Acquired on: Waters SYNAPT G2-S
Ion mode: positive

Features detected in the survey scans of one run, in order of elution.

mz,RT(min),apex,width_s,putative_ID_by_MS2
306.1541,10.84,6.2e4,13,
129.1026,10.84,3.3e3,21,
320.1679,10.84,2.7e3,17,
485.1278,10.84,2.1e3,21,
369.2123,10.90,1.6e4,20,
164.9205,10.90,1.3e4,12,
357.2120,10.90,1.2e4,24,
485.0526,10.90,4.1e3,13,
263.0125,10.90,2.1e3,12,
186.1062,10.90,2.0e3,20,
241.0305,10.90,1.6e3,15,
350.1802,10.98,1.7e4,15,
349.0990,10.98,1.3e4,15,
305.1094,10.98,1.2e4,15,
261.1443,11.03,1.5e5,12,
304.1606,11.03,6.6e3,17,
260.1713,11.03,3.4e3,24,
688.1958,11.03,1.6e3,53,
370.0513,11.09,5.0e3,12,
310.1752,11.09,4.4e3,37,
348.0696,11.17,2.6e4,17,
136.0621,11.17,8.5e3,17,
156.0771,11.17,7.4e3,90,C6H10N3O2+
206.1516,11.17,2.5e3,77,
340.1596,11.17,1.7e3,17,
110.0717,11.23,1.1e4,90,
500.0867,11.23,4.0e3,12,
478.1063,11.31,1.4e4,17,
401.2131,11.31,5.7e3,20,
380.1298,11.31,4.0e3,17,
198.0889,11.37,4.2e3,12,
100.1122,11.37,3.0e3,12,
836.2347,11.37,2.3e3,215,
530.2740,11.45,2.7e3,15,
715.1816,11.51,6.0e3,15,
617.2044,11.51,1.7e3,12,
784.4401,11.56,6.8e3,15,
124.0873,11.56,2.0e3,150,
586.1745,11.64,4.6e4,13,
688.1880,11.64,1.0e4,13,C29H34F3N3O11P+
542.1853,11.64,9.0e3,13,
608.1567,11.64,6.8e3,13,
624.1302,11.64,2.9e3,13,
244.6036,11.64,2.2e3,13,
156.1022,11.70,1.8e3,17,
457.1678,11.84,1.7e3,17,
664.1691,11.92,5.6e4,15,
427.0937,11.92,3.0e4,15,
298.0520,11.92,2.6e4,15,
449.0753,11.92,7.2e3,15,
465.0496,11.92,6.5e3,15,
686.1508,11.92,4.6e3,12,
566.1924,11.92,3.8e3,12,
762.2159,11.92,2.7e3,133,
766.1821,11.92,2.5e3,12,
231.0438,11.92,1.9e3,15,
437.1517,11.92,1.7e3,12,
312.1643,12.04,1.6e3,28,
261.1207,12.25,2.6e3,13,
305.1092,12.25,1.9e3,20,
613.1571,12.45,1.3e5,12,
527.1565,12.45,3.2e4,17,
543.1303,12.45,3.1e4,20,
325.1120,12.45,2.9e4,17,
484.1150,12.45,1.4e4,12,
355.0722,12.45,1.4e4,20,
145.0500,12.45,1.1e4,17,
651.1125,12.45,1.0e4,12,
635.1385,12.45,8.8e3,12,
163.0604,12.45,7.9e3,17,
487.1641,12.45,3.9e3,17,
409.0833,12.45,3.5e3,12,
130.0500,12.45,2.7e3,17,
127.0397,12.45,2.3e3,17,
673.0940,12.45,2.1e3,12,
289.0915,12.45,1.7e3,20,
240.2319,12.51,3.6e3,295,
328.6941,12.51,2.0e3,20,
268.2630,12.51,1.7e3,218,
184.0735,12.86,2.4e5,17,
262.0503,12.86,2.3e4,17,
125.0002,12.86,1.2e4,17,
222.0294,12.86,4.2e3,17,
286.0867,12.92,1.0e4,17,
206.0550,12.92,3.1e3,17,
150.1127,13.45,2.0e3,320,
162.9879,13.53,2.0e3,234,
705.1822,13.73,6.9e3,17,
689.2080,13.73,6.6e3,25,
325.1123,13.73,5.7e3,17,
487.1642,13.73,3.8e3,12,
684.2519,13.73,1.9e3,17,
138.9517,13.92,2.6e3,210,
172.1082,14.20,2.0e3,28,
203.1505,14.28,3.0e4,33,
116.0710,14.33,2.1e3,41,
158.1291,14.33,1.9e3,28,
198.9725,14.39,1.9e3,198,
156.9621,14.53,6.7e3,231,
170.9777,14.53,3.0e3,173,
100.0762,14.53,2.2e3,36,
140.9673,14.53,1.9e3,206,
246.1811,14.61,5.6e4,32,
266.1594,14.67,2.6e3,33,
605.3066,14.80,4.6e3,20,
180.9984,14.86,2.3e3,226,
263.0374,14.94,7.8e3,161,
297.0217,14.94,4.6e3,198,
205.0347,14.94,3.8e3,231,
177.0036,14.94,2.1e3,238,
401.0713,14.94,2.0e3,186,
359.0247,15.00,2.8e3,136,
239.0012,15.08,2.4e3,146,
417.0444,15.14,2.6e3,125,
374.9987,15.14,1.9e3,186,
189.1344,15.14,1.6e3,23,
357.2486,15.22,2.6e3,41,
832.2369,15.27,5.6e4,28,
281.0485,15.27,1.7e4,198,
536.1606,15.33,1.6e3,24,
268.9780,15.61,2.3e3,85,
429.0872,15.61,2.1e3,256,
789.6334,15.69,1.9e3,33,
415.0354,15.75,6.8e3,179,
341.0170,15.75,5.4e3,207,
794.7181,15.75,2.9e3,28,
803.6479,15.75,2.8e3,25,
820.7343,15.75,2.7e3,28,
841.6636,15.75,2.6e3,24,
808.7364,15.75,2.5e3,32,
815.6481,15.75,2.5e3,28,
343.9917,15.75,1.8e3,154,
355.0690,15.81,1.1e4,231,
326.9653,15.81,3.8e3,107,
829.6628,15.81,3.3e3,28,
782.7177,15.81,2.9e3,28,
266.9987,15.81,2.7e3,154,
809.7368,15.81,2.4e3,25,
834.7494,15.81,2.2e3,25,
283.0477,15.81,1.7e3,165,
768.7046,15.81,1.7e3,32,
808.7236,15.81,1.7e3,20,
846.7469,15.81,1.7e3,25,
796.7335,15.89,5.2e3,24,TG 46:0; C49H94O6 [M+NH4]+
822.7485,15.89,5.0e3,32,
843.6787,15.89,4.3e3,28,
817.6637,15.89,4.1e3,28,
810.7504,15.94,5.6e3,25,
848.7675,15.94,4.8e3,28,C53H102NO6+
831.6793,15.94,4.3e3,28,
836.7653,15.94,3.8e3,32,
837.7651,15.94,3.6e3,25,
824.7647,16.02,5.6e3,33,
845.6948,16.02,4.9e3,32,
357.0117,16.02,2.2e3,142,
551.5001,16.02,2.0e3,28,
838.7792,16.08,3.2e3,33,
207.0322,16.08,2.6e3,191,
416.0357,16.28,2.3e3,199,
297.0453,16.36,2.1e3,179,
664.4537,16.36,1.7e3,119,
356.0697,16.42,4.0e3,222,
221.0842,16.42,2.0e3,167,
614.1783,16.56,1.9e3,227,
551.6301,16.64,2.4e3,89,
550.6262,16.83,6.0e3,166,
612.1807,16.89,1.1e4,260,
537.1640,16.89,3.4e3,166,
308.1851,16.89,2.3e3,220,
610.1818,17.03,2.6e4,239,
536.1634,17.03,5.8e3,240,
357.0669,17.03,2.5e3,191,
538.1620,17.03,2.4e3,222,
758.2185,17.11,5.3e4,276,
663.4513,17.11,2.7e3,272,
687.1989,17.17,1.2e4,267,
614.1812,17.17,1.8e3,40,
611.1825,17.23,1.4e4,256,
310.2003,17.23,1.7e3,224,
371.0637,17.50,2.0e3,224,
689.1967,17.50,1.9e3,130,
613.1803,17.70,4.7e3,251,
684.2002,17.78,5.4e4,256,
763.2145,17.84,2.8e3,272,
686.1990,18.06,2.7e4,256,
722.5066,18.79,2.4e3,284,
751.2371,19.00,2.0e3,52,
153.0905,20.62,1.7e3,80,
726.2270,20.67,2.2e3,121,
721.5105,22.84,2.0e3,25,
